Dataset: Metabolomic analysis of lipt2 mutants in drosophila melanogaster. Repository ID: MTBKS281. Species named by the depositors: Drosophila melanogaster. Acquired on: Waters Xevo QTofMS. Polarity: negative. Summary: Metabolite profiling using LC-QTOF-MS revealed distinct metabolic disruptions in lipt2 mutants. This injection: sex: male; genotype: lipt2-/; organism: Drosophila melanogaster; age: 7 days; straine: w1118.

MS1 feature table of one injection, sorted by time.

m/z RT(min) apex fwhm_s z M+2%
162.844 19.10 1.2e1 11 - -
166.863 19.10 6.1e0 6 - -
194.956 19.10 6.0e0 5 - -
330.907 19.10 2.0e0 8 - -
200.098 19.11 2.5e1 10 - -
202.092 19.11 1.9e1 8 - -
159.846 19.11 6.1e0 5 - -
616.460 19.11 4.1e0 5 - -
220.804 19.11 2.0e0 4 - -
217.004 19.12 2.3e1 7 - -
136.889 19.12 3.0e0 5 - -
192.960 19.13 1.3e1 11 - -
104.957 19.13 5.1e0 4 - -
342.742 19.13 4.1e0 2 - -
117.930 19.16 1.5e1 7 - -
219.849 19.16 1.3e1 9 - -
74.944 19.16 1.2e1 13 - -
174.827 19.17 1.3e1 9 - -
331.992 19.17 3.6e0 7 - -
112.899 19.18 1.5e1 4 - -
173.830 19.18 4.1e0 7 - -
120.929 19.18 4.1e0 6 - -
202.096 19.19 1.5e1 25 - -
112.985 19.19 9.1e0 9 - -
245.898 19.19 7.1e0 3 - -
199.806 19.19 7.1e0 12 - -
476.618 19.19 3.0e0 4 - -
172.832 19.20 2.9e1 10 - -
72.945 19.20 2.8e1 39 - -
219.856 19.20 1.7e1 10 - -
119.035 19.20 1.2e1 13 - -
349.965 19.22 8.1e0 6 - -
223.847 19.22 5.1e0 8 - -
181.068 19.23 1.7e1 8 - -
184.832 19.23 1.5e1 10 - -
74.943 19.25 7.9e0 14 - -
164.836 19.26 1.0e1 10 - -
144.869 19.26 7.1e0 6 - -
216.921 19.27 1.1e1 7 - -
74.939 19.27 7.1e0 10 - -
249.978 19.29 1.4e1 3 - -
221.850 19.30 1.6e1 15 - -
194.953 19.30 9.0e0 13 - -
219.046 19.30 8.1e0 6 - -
134.893 19.30 7.1e0 8 - -
118.927 19.32 1.5e1 4 - -
184.837 19.32 1.1e1 9 - -
94.925 19.33 2.9e1 37 - -
223.847 19.33 5.1e0 8 - -
114.056 19.33 4.1e0 6 - -
217.051 19.34 1.9e1 10 - -
134.943 19.34 1.7e1 4 - -
96.920 19.34 1.0e1 8 - -
172.833 19.36 2.5e1 15 - -
223.024 19.36 4.1e0 6 - -
194.878 19.37 1.0e1 8 - -
220.912 19.38 5.1e0 8 - -
118.932 19.39 1.3e1 6 - -
158.000 19.39 5.1e0 4 - -
291.991 19.40 8.2e0 5 - -
218.925 19.40 7.1e0 6 - -
114.935 19.41 5.1e0 3 - -
130.960 19.41 4.1e0 6 - -
195.811 19.43 1.0e1 5 - -
120.038 19.43 3.0e0 6 - -
197.806 19.44 1.2e1 13 - -
160.841 19.44 9.1e0 3 - -
184.832 19.44 8.7e0 8 - -
227.931 19.44 4.1e0 7 - -
238.998 19.44 4.1e0 5 - -
118.973 19.45 1.2e1 13 - -
219.856 19.45 1.2e1 5 - -
117.929 19.45 1.1e1 15 - -
183.892 19.45 4.1e0 5 - -
146.866 19.46 1.4e1 4 - -
243.904 19.46 9.1e0 2 - -
159.844 19.46 6.1e0 6 - -
217.004 19.47 2.3e1 11 - -
162.845 19.47 9.1e0 8 - -
96.925 19.48 5.1e0 6 - -
102.959 19.51 1.3e1 15 - -
118.933 19.52 1.3e1 4 - -
199.807 19.52 9.1e0 3 - -
119.037 19.52 9.1e0 10 - -
102.955 19.54 8.1e0 9 - -
118.970 19.55 1.6e1 27 - -
128.960 19.55 7.8e0 7 - -
168.916 19.55 7.1e0 10 - -
157.991 19.55 7.1e0 6 - -
377.093 19.55 6.1e0 3 - -
224.817 19.55 4.1e0 8 - -
114.056 19.57 7.1e0 7 - -
192.959 19.58 1.6e1 10 - -
174.829 19.58 8.1e0 8 - -
347.967 19.58 5.1e0 6 - -
105.021 19.58 3.0e0 8 - -
182.073 19.59 5.1e0 10 - -
133.959 19.59 4.1e0 4 - -
179.848 19.59 4.1e0 6 - -
171.837 19.59 3.0e0 6 - -
72.944 19.60 1.1e1 9 - -
298.996 19.60 5.1e0 8 - -
60.016 19.62 4.1e0 6 - -
134.947 19.64 1.5e1 6 - -
194.955 19.64 6.3e0 6 - -
225.934 19.64 6.1e0 4 - -
142.021 19.64 4.6e0 11 - -
96.921 19.65 5.1e0 6 - -
161.847 19.65 4.1e0 3 - -
118.966 19.66 1.5e1 6 - -
203.892 19.67 3.0e0 8 - -
118.927 19.68 1.2e1 5 - -
235.965 19.68 4.1e0 5 - -
288.878 19.68 3.0e0 10 - -
418.961 19.68 2.0e0 5 - -
292.944 19.68 2.0e0 7 - -
74.938 19.71 4.1e0 13 - -
292.986 19.71 2.0e0 6 - -
102.956 19.73 1.3e1 4 - -
219.855 19.73 1.0e1 8 - -
227.074 19.74 3.0e0 4 - -
216.920 19.75 8.1e0 5 - -
240.966 19.76 1.5e1 8 - -
120.926 19.78 6.1e0 5 - -
231.975 19.79 1.0e1 6 - -
114.053 19.79 5.1e0 7 - -
119.036 19.80 1.0e1 10 - -
412.885 19.80 3.0e0 6 - -
125.043 19.81 3.0e0 5 - -
844.640 19.81 2.0e0 5 - -
144.972 19.82 9.1e0 6 - -
157.996 19.83 9.1e0 6 - -
102.959 19.86 1.0e1 9 - -
183.886 19.86 5.1e0 4 - -
386.851 19.86 3.0e0 6 - -
179.059 19.86 2.0e0 7 - -
104.952 19.89 8.1e0 6 - -
200.098 19.89 6.5e0 5 - -
170.837 19.90 1.2e1 12 - -
196.882 19.92 5.1e0 6 - -
254.967 19.94 7.1e0 3 - -
